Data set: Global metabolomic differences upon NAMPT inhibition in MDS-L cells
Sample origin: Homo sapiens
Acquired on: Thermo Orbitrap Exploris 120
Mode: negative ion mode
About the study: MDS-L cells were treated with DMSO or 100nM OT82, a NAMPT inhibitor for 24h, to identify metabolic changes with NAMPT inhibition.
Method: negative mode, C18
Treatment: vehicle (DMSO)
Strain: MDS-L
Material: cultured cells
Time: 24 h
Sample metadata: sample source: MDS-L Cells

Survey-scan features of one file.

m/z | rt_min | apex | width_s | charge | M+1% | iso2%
544.959 | 0.70 | 3.2e5 | 6 | - | - | -
602.900 | 0.70 | 3.0e5 | 4 | - | - | -
388.958 | 0.70 | 2.9e5 | 6 | - | - | -
129.006 | 0.70 | 2.8e5 | 3 | - | - | -
484.920 | 0.70 | 2.2e5 | 5 | - | - | -
806.910 | 0.70 | 2.2e5 | 6 | - | - | -
320.914 | 0.70 | 2.1e5 | 5 | - | - | -
624.882 | 0.70 | 2.0e5 | 4 | - | - | -
832.953 | 0.70 | 1.9e5 | 3 | - | - | -
646.862 | 0.70 | 3.5e5 | 3 | - | - | -
726.823 | 0.70 | 2.7e5 | 3 | - | - | -
296.927 | 0.70 | 2.4e5 | 5 | - | - | -
626.962 | 0.70 | 2.3e5 | 5 | - | - | -
830.873 | 0.71 | 3.3e5 | 5 | - | - | -
462.938 | 0.71 | 3.3e5 | 6 | - | - | -
536.933 | 0.71 | 3.1e5 | 6 | - | - | -
610.905 | 0.71 | 2.9e5 | 4 | - | - | -
816.856 | 0.71 | 1.7e5 | 3 | - | - | -
746.877 | 0.71 | 1.7e5 | 1 | - | - | -
676.895 | 0.71 | 3.9e5 | 5 | - | - | -
652.851 | 0.71 | 3.1e5 | 3 | - | - | -
238.968 | 0.71 | 2.9e5 | 5 | - | - | -
678.891 | 0.71 | 2.4e5 | 4 | - | - | -
936.920 | 0.71 | 2.4e5 | 5 | - | - | -
912.876 | 0.71 | 2.3e5 | 4 | - | - | -
171.006 | 0.71 | 2.0e5 | 3 | - | - | -
460.933 | 0.71 | 2.0e5 | 4 | - | - | -
614.841 | 0.71 | 1.9e5 | 2 | - | - | -
961.048 | 0.71 | 1.9e5 | 4 | - | - | -
890.829 | 0.71 | 1.8e5 | 2 | - | - | -
898.860 | 0.71 | 1.5e5 | 1 | - | - | -
686.922 | 0.71 | 1.3e5 | 2 | - | - | -
316.984 | 0.71 | 1.2e5 | 2 | - | - | -
758.898 | 0.72 | 3.0e5 | 6 | - | - | -
402.917 | 0.72 | 2.4e5 | 4 | - | - | -
586.860 | 0.72 | 2.6e5 | 5 | - | - | -
342.979 | 0.72 | 2.5e5 | 5 | - | - | -
470.962 | 0.72 | 2.2e5 | 5 | - | - | -
528.902 | 0.72 | 2.0e5 | 5 | - | - | -
888.832 | 0.72 | 1.6e5 | 2 | - | - | -
76.959 | 0.72 | 1.5e5 | 4 | - | - | -
306.077 | 0.72 | 1.4e5 | 3 | - | - | -
260.892 | 0.73 | 1.6e5 | 2 | - | - | -
660.858 | 0.73 | 1.4e5 | 3 | - | - | -
750.910 | 0.73 | 1.3e5 | 2 | - | - | -
298.950 | 0.73 | 1.3e5 | 2 | - | - | -
568.905 | 0.73 | 1.3e5 | 2 | - | - | -
748.870 | 0.73 | 3.9e5 | 5 | - | - | -
750.867 | 0.73 | 3.4e5 | 5 | - | - | -
322.968 | 0.73 | 2.7e5 | 5 | - | - | -
544.941 | 0.73 | 2.4e5 | 5 | - | - | -
620.931 | 0.73 | 2.3e5 | 5 | - | - | -
706.885 | 0.73 | 2.0e5 | 4 | - | - | -
637.887 | 0.73 | 1.6e5 | 3 | - | - | -
448.940 | 0.73 | 1.2e5 | 2 | - | - | -
404.971 | 0.74 | 3.8e5 | 2 | - | - | -
682.924 | 0.74 | 2.8e5 | 6 | - | - | -
378.930 | 0.74 | 2.7e5 | 4 | - | - | -
529.988 | 0.74 | 2.4e5 | 6 | - | - | -
602.917 | 0.74 | 2.0e5 | 5 | - | - | -
774.912 | 0.74 | 2.0e5 | 4 | - | - | -
922.905 | 0.74 | 1.9e5 | 2 | - | - | -
566.981 | 0.74 | 1.8e5 | 5 | - | - | -
566.923 | 0.74 | 1.7e5 | 6 | - | - | -
530.926 | 0.74 | 1.1e5 | 2 | - | - | -
668.864 | 0.74 | 3.7e5 | 5 | - | - | -
782.943 | 0.74 | 3.3e5 | 6 | - | - | -
596.887 | 0.74 | 2.2e5 | 4 | - | - | -
298.924 | 0.74 | 2.1e5 | 3 | - | - | -
856.914 | 0.74 | 1.7e5 | 4 | - | - | -
118.952 | 0.74 | 1.2e5 | 3 | - | - | -
418.933 | 0.74 | 1.6e5 | 2 | - | - | -
650.908 | 0.74 | 1.4e5 | 2 | - | - | -
444.901 | 0.75 | 2.1e5 | 4 | - | - | -
306.956 | 0.75 | 2.7e5 | 5 | - | - | -
730.929 | 0.75 | 2.7e5 | 4 | - | - | -
648.926 | 0.75 | 2.4e5 | 5 | - | - | -
579.928 | 0.75 | 2.4e5 | 2 | - | - | -
147.959 | 0.75 | 2.3e5 | 15 | - | - | -
454.930 | 0.75 | 2.2e5 | 5 | - | - | -
692.952 | 0.75 | 1.9e5 | 2 | - | - | -
552.946 | 0.75 | 1.8e5 | 4 | - | - | -
661.932 | 0.76 | 2.2e5 | 2 | - | - | -
864.945 | 0.76 | 2.1e5 | 4 | - | - | -
812.932 | 0.76 | 1.9e5 | 5 | - | - | -
225.062 | 0.76 | 1.6e5 | 2 | - | - | -
662.963 | 0.76 | 1.6e5 | 1 | - | - | -
716.953 | 0.76 | 1.5e5 | 2 | - | - | -
854.917 | 0.76 | 3.9e5 | 5 | - | - | -
706.968 | 0.76 | 3.5e5 | 7 | - | - | -
462.956 | 0.76 | 3.5e5 | 6 | - | - | -
692.973 | 0.76 | 3.3e5 | 7 | - | - | -
626.944 | 0.76 | 2.9e5 | 5 | - | - | -
625.944 | 0.76 | 2.8e5 | 2 | - | - | -
613.922 | 0.76 | 2.6e5 | 1 | 1 | 50 | -
591.950 | 0.76 | 1.9e5 | 3 | - | - | -
716.913 | 0.76 | 1.6e5 | 3 | - | - | -
854.999 | 0.77 | 3.4e5 | 6 | - | - | -
754.947 | 0.77 | 2.1e5 | 5 | - | - | -
621.929 | 0.77 | 2.1e5 | 3 | - | - | -
